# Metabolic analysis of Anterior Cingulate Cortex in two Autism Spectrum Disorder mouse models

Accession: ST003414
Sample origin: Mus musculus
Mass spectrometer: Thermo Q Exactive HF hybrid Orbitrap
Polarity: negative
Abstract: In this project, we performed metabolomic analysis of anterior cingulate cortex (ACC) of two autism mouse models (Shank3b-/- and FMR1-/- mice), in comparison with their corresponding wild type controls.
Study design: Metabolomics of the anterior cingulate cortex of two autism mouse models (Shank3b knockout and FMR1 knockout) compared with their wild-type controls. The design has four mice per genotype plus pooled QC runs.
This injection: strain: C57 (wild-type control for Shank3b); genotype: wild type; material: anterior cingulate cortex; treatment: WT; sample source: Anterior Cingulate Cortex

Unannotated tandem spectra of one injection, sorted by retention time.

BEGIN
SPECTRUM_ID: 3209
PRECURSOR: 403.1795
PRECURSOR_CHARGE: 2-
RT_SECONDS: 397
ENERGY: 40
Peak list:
85.212 ... 37
104.834 ... 34
114.042 ... 36
127.052 ... 100
141.450 ... 36
154.063 ... 52
157.342 ... 33
187.629 ... 38
224.067 ... 47
248.561 ... 34
384.961 ... 42
713.765 ... 42
723.222 ... 43
END

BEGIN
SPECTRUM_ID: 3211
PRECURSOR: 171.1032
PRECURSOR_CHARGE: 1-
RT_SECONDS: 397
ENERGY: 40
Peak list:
127.114 ... 8
171.103 ... 100
END

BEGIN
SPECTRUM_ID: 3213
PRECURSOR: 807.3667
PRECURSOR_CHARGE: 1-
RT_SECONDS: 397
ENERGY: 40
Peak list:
62.938 ... 81
101.137 ... 86
149.121 ... 100
151.103 ... 77
154.062 ... 92
579.186 ... 97
END

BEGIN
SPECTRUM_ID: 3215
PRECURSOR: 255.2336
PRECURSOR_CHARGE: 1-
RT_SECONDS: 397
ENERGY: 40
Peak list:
63.808 ... 1
255.234 ... 100
END

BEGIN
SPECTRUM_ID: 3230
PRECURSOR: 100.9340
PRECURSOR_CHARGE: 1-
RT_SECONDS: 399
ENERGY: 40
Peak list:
89.868 ... 6
100.934 ... 100
END

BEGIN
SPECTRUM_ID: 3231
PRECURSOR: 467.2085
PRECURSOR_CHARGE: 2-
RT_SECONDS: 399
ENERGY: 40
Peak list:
95.019 ... 81
114.166 ... 80
116.033 ... 78
150.611 ... 84
158.690 ... 82
159.565 ... 78
172.937 ... 100
201.058 ... 81
311.633 ... 86
380.232 ... 87
522.742 ... 91
END

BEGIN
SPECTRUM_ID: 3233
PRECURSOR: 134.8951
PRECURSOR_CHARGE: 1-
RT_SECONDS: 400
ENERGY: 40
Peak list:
51.037 ... 1
99.926 ... 5
134.895 ... 100
END

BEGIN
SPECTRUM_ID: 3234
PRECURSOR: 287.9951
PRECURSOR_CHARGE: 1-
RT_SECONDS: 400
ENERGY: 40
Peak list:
59.014 ... 100
177.806 ... 17
237.789 ... 15
273.322 ... 15
END

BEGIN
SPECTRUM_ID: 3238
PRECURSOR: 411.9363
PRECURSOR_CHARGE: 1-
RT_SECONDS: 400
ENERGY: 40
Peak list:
59.014 ... 100
106.091 ... 15
107.128 ... 16
209.183 ... 24
235.975 ... 51
302.280 ... 31
302.312 ... 20
377.783 ... 17
END

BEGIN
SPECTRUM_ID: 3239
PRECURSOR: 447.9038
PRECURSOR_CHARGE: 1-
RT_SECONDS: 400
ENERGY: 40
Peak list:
56.156 ... 84
59.810 ... 96
60.834 ... 88
66.780 ... 86
73.106 ... 95
74.554 ... 75
84.783 ... 100
170.744 ... 87
256.856 ... 89
282.553 ... 88
END

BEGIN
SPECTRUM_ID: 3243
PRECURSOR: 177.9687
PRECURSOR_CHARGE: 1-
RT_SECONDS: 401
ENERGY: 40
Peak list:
59.014 ... 100
END

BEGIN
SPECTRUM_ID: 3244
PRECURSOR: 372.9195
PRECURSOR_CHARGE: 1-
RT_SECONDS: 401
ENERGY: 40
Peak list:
50.034 ... 24
59.014 ... 100
68.894 ... 29
115.922 ... 37
149.122 ... 31
193.167 ... 26
END

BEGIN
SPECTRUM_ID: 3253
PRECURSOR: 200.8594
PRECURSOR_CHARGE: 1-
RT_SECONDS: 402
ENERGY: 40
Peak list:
59.014 ... 36
99.926 ... 100
100.926 ... 5
200.860 ... 72
END

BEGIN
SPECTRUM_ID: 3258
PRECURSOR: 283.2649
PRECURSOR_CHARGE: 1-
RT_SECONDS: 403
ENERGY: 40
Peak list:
70.816 ... 1
283.265 ... 100
END

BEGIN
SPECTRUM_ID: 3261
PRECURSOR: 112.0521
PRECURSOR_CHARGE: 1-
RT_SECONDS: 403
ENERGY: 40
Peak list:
90.212 ... 3
91.547 ... 3
112.052 ... 100
END

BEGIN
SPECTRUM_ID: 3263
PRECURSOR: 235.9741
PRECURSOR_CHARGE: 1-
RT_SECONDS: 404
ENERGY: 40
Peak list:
59.014 ... 100
191.985 ... 8
235.974 ... 5
END

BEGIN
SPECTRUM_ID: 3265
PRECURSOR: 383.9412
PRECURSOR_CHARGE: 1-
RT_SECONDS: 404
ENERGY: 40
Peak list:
59.014 ... 100
180.811 ... 20
207.980 ... 26
223.216 ... 23
235.974 ... 35
302.283 ... 29
314.254 ... 20
332.937 ... 19
371.022 ... 24
END

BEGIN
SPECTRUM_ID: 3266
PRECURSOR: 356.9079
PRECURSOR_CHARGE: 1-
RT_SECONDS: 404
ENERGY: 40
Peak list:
51.067 ... 65
59.014 ... 100
66.028 ... 67
70.954 ... 86
98.997 ... 68
115.050 ... 76
134.963 ... 76
END

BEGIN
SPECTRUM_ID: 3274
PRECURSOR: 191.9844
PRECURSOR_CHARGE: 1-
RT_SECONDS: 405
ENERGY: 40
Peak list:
59.014 ... 100
107.927 ... 7
END

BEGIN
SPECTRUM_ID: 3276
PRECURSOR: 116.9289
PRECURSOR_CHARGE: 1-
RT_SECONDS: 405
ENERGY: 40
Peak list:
99.926 ... 35
100.926 ... 5
116.929 ... 100
END

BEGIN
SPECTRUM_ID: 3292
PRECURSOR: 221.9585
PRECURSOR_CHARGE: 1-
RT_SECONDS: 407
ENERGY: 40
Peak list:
59.014 ... 100
73.881 ... 10
77.933 ... 9
177.968 ... 51
END

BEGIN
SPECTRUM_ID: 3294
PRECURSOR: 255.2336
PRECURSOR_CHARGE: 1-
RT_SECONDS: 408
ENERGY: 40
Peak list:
255.173 ... 1
255.234 ... 100
255.312 ... 1
END

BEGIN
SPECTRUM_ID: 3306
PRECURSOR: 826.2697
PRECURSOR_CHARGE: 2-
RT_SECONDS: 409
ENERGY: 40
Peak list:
114.177 ... 81
117.594 ... 82
128.433 ... 89
149.046 ... 100
191.169 ... 73
228.925 ... 82
339.616 ... 92
934.874 ... 89
END

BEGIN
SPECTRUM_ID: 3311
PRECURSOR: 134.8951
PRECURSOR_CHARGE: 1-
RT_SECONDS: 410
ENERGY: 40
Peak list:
99.926 ... 4
134.895 ... 100
END

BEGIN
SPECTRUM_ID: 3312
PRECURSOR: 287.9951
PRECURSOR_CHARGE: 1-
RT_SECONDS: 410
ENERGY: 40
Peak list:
58.628 ... 18
59.014 ... 100
63.402 ... 14
97.806 ... 14
109.150 ... 15
124.769 ... 18
191.384 ... 16
END

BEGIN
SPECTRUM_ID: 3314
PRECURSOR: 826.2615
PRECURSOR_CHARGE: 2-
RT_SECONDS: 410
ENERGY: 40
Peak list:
172.115 ... 83
177.481 ... 84
197.180 ... 97
371.795 ... 100
END

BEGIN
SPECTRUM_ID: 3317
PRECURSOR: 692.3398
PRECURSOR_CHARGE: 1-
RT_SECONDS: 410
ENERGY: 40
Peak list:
72.874 ... 85
345.421 ... 100
358.120 ... 99
554.994 ... 96
END

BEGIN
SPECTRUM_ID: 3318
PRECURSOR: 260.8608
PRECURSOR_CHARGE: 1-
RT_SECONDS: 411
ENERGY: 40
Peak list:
142.925 ... 100
153.067 ... 26
242.852 ... 51
260.862 ... 58
END

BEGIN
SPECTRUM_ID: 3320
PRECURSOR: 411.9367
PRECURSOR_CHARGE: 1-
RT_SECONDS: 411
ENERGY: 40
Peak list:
59.014 ... 100
99.927 ... 19
99.996 ... 16
179.218 ... 21
235.974 ... 49
302.286 ... 43
END

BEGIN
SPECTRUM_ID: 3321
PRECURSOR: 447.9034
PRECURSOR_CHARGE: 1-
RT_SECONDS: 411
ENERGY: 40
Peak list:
63.073 ... 87
100.483 ... 90
195.553 ... 100
204.125 ... 97
END

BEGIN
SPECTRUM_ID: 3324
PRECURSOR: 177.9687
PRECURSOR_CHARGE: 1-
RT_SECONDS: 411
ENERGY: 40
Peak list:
59.014 ... 100
90.924 ... 5
END

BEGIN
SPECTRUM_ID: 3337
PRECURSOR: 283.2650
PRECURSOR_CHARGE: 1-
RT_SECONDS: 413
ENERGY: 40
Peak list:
70.815 ... 1
283.265 ... 100
END

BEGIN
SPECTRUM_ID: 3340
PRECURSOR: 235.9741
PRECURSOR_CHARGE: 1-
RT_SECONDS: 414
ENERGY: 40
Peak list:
59.014 ... 100
191.985 ... 8
235.974 ... 4
END

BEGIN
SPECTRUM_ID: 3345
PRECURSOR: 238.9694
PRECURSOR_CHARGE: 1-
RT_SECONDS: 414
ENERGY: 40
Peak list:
59.014 ... 100
116.929 ... 32
142.925 ... 6
152.932 ... 5
194.906 ... 25
211.946 ... 6
220.902 ... 5
238.969 ... 5
END

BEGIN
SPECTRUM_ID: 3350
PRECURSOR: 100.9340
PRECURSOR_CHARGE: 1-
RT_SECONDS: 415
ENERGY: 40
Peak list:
57.035 ... 6
100.934 ... 100
END

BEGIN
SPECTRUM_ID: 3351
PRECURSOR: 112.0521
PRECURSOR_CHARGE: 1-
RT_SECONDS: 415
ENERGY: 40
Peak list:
63.831 ... 2
87.436 ... 3
112.052 ... 100
END

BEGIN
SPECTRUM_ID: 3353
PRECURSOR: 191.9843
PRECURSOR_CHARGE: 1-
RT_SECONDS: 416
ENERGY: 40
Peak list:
59.014 ... 100
107.927 ... 6
END

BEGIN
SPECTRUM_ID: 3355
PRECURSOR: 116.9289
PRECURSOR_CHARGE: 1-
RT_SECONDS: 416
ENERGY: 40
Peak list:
99.926 ... 36
100.926 ... 6
116.929 ... 100
END

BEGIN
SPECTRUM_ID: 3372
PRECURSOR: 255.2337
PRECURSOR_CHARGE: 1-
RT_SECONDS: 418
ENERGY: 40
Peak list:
255.137 ... 1
255.169 ... 2
255.234 ... 100
255.314 ... 1
END

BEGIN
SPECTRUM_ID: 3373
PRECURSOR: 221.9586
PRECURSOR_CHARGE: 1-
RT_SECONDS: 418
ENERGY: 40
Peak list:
59.014 ... 100
80.965 ... 14
82.965 ... 14
177.969 ... 57
END

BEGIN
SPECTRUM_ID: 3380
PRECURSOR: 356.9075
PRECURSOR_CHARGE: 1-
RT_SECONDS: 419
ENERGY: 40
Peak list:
55.322 ... 92
61.874 ... 85
65.158 ... 89
86.278 ... 86
185.390 ... 89
186.075 ... 86
207.414 ... 77
277.349 ... 94
306.483 ... 100
END

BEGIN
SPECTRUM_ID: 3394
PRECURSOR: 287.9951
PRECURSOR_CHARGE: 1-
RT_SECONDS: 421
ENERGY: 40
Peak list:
59.014 ... 100
80.966 ... 17
144.180 ... 15
149.126 ... 18
155.885 ... 15
187.023 ... 17
END

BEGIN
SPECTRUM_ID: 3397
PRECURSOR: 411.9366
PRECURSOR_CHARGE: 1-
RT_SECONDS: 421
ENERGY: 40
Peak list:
59.014 ... 100
80.962 ... 17
152.086 ... 21
235.974 ... 54
400.928 ... 27
END

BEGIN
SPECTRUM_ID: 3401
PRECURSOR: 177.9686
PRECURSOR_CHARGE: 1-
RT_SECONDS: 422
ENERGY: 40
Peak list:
59.014 ... 100
END

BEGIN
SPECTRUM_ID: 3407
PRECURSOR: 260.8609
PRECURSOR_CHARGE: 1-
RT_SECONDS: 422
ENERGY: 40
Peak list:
91.893 ... 26
130.018 ... 31
142.926 ... 100
242.851 ... 38
260.861 ... 55
END

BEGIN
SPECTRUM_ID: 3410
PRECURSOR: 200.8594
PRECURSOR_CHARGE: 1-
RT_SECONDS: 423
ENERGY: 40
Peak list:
59.014 ... 30
99.926 ... 100
200.860 ... 67
END

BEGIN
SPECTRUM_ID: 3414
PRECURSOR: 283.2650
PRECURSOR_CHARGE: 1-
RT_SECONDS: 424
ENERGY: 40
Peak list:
70.815 ... 1
283.265 ... 100
END

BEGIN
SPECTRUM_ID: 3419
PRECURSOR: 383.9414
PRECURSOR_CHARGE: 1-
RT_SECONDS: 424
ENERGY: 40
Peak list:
59.014 ... 100
69.894 ... 33
129.910 ... 32
207.979 ... 57
209.188 ... 39
235.975 ... 47
302.293 ... 49
END

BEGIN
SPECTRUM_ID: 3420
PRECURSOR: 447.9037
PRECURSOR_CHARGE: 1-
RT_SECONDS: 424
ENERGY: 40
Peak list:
52.121 ... 89
82.506 ... 74
110.546 ... 81
114.166 ... 76
123.446 ... 84
133.997 ... 97
187.889 ... 88
223.341 ... 86
272.149 ... 100
END

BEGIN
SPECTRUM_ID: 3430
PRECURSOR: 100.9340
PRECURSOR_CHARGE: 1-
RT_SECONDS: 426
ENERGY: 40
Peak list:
99.926 ... 100
99.947 ... 2
100.926 ... 24
100.934 ... 29
101.061 ... 45
101.133 ... 2
END

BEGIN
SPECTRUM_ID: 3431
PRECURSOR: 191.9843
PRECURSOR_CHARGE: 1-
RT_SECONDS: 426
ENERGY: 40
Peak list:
59.014 ... 100
107.926 ... 6
END

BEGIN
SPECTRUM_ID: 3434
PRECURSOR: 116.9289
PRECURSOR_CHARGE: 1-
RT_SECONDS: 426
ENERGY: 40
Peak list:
99.926 ... 35
100.926 ... 6
116.929 ... 100
END

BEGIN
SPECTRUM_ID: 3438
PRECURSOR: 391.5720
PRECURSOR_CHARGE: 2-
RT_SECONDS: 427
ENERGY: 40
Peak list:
62.501 ... 28
67.993 ... 37
74.386 ... 28
78.959 ... 40
91.042 ... 30
255.089 ... 100
329.603 ... 38
598.296 ... 31
END

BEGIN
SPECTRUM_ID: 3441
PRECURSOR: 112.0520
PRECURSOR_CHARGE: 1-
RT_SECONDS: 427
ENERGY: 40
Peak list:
71.559 ... 3
112.052 ... 100
END

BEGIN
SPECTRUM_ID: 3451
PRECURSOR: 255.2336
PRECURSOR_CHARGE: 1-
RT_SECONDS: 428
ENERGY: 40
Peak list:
255.234 ... 100
255.300 ... 1
END

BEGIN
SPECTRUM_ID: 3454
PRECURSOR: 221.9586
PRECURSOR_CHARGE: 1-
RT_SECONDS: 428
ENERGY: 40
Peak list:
59.014 ... 100
82.967 ... 12
177.969 ... 46
179.963 ... 13
END

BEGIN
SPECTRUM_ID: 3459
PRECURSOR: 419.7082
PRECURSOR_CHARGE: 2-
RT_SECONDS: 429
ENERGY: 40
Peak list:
60.746 ... 83
67.123 ... 86
77.914 ... 71
83.707 ... 77
97.876 ... 86
137.341 ... 100
289.793 ... 79
295.049 ... 71
299.755 ... 88
305.557 ... 75
538.879 ... 100
778.440 ... 95
END

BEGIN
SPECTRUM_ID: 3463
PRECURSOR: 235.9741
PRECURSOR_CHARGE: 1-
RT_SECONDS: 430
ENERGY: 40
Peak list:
59.014 ... 100
191.984 ... 8
235.974 ... 5
END

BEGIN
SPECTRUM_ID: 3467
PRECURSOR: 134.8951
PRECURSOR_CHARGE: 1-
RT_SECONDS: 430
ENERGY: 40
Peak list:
58.978 ... 1
99.926 ... 5
117.920 ... 1
134.895 ... 100
END

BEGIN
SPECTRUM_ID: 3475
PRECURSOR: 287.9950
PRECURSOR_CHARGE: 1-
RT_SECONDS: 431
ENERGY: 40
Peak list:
59.014 ... 100
80.013 ... 19
160.079 ... 18
211.123 ... 19
END

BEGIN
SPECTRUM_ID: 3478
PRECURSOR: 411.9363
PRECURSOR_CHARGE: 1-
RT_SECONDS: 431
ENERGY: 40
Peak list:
59.014 ... 100
80.962 ... 22
161.982 ... 17
168.928 ... 17
235.975 ... 67
377.389 ... 18
END

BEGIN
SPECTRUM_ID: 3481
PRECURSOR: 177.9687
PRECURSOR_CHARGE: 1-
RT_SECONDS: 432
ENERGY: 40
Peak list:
59.014 ... 100
90.924 ... 5
END

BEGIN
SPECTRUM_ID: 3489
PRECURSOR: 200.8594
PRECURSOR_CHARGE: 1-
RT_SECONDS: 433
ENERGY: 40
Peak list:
59.014 ... 27
99.926 ... 100
200.860 ... 61
END
